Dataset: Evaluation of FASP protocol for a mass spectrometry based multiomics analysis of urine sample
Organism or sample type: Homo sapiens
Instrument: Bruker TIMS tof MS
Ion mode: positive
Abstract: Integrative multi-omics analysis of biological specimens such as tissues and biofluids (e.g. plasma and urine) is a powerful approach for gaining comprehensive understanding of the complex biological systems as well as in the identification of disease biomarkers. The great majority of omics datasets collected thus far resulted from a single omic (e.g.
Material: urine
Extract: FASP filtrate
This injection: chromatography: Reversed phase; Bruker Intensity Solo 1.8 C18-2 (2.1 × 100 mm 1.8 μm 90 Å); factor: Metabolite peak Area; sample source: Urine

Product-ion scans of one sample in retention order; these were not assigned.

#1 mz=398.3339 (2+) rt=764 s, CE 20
41.039 38
43.054 24
45.035 49
55.052 25
60.078 12
64.391 4
67.142 4
82.064 19
85.100 21
86.095 21
96.941 4
121.064 17
126.976 15
133.379 4
136.043 13
161.485 4
184.071 100
195.123 16
197.772 4
210.116 17
229.584 4
241.021 4
261.805 4
262.055 4
262.250 15
263.252 20
264.265 30
272.157 19
280.984 4
310.900 35
368.390 12
401.283 16
478.319 17
479.327 12
541.865 4
642.502 10

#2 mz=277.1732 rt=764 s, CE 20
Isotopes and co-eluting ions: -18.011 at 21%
57.071 100
64.054 14
73.927 14
82.941 14
107.082 29
109.061 65
126.941 57
143.844 14
171.031 92
214.803 14
217.001 14

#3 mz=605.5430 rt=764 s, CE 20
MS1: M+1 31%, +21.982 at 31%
78.992 16
104.915 16
114.079 16
124.865 16
125.076 16
135.115 70
152.040 16
173.017 56
230.740 16
239.072 16
244.837 16
276.154 88
299.848 16
318.175 16
323.247 42
382.240 16
409.025 100
477.206 44
515.757 16
534.220 95
564.920 16
605.546 77

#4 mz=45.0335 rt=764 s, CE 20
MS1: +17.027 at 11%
43.129 100

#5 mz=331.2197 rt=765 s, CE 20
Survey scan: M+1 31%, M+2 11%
43.053 21
46.016 10
63.039 10
79.052 100
81.924 10
104.104 10
108.875 10
180.214 10
183.061 10
195.111 47
238.048 10
303.162 24
312.321 38
320.816 10
331.215 86

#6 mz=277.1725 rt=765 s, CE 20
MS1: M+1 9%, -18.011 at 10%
56.941 26
145.856 9
197.882 9
203.083 44
257.876 9
277.170 100

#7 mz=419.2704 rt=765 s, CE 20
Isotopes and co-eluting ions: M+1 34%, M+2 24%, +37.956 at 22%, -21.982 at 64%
71.087 9
83.018 9
124.989 9
135.117 12
155.004 9
170.992 9
179.034 6
181.838 2
199.023 14
201.090 11
206.979 2
209.007 16
218.181 2
234.179 2
245.182 18
281.959 2
335.161 10
336.955 5
342.801 2
344.269 2
372.179 2
391.281 2
404.261 2
411.298 2
419.269 100

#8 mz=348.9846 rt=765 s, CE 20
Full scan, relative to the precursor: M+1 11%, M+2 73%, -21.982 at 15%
52.065 26
56.980 26
111.982 26
118.157 26
177.993 26
178.010 26
184.070 100
188.222 26
210.124 26
217.835 26
221.212 26
265.270 88
272.320 26
274.261 26
280.331 26
310.878 26
327.742 26
340.138 26

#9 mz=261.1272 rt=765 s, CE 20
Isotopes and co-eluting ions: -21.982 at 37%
60.040 5
62.086 5
78.023 5
89.944 5
92.972 5
107.046 35
108.888 5
128.000 5
155.047 5
176.804 5
215.038 5
218.157 7
226.267 6
261.126 100

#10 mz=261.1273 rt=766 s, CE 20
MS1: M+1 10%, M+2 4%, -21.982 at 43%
43.024 100
45.047 23
110.086 23
134.016 63
134.996 23
174.936 23
239.836 23
243.918 23
257.293 23

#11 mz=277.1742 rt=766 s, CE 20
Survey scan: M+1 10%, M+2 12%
53.038 69
93.944 15
103.054 73
118.048 15
128.060 47
175.005 53
183.031 65
199.060 69
217.085 15
218.952 65
247.797 15
277.175 100

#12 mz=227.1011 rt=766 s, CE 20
44.151 11
45.035 100
50.458 11
61.799 11
86.692 11
96.456 11
97.201 11
136.593 11
138.599 11
148.472 11
163.939 11
202.369 11
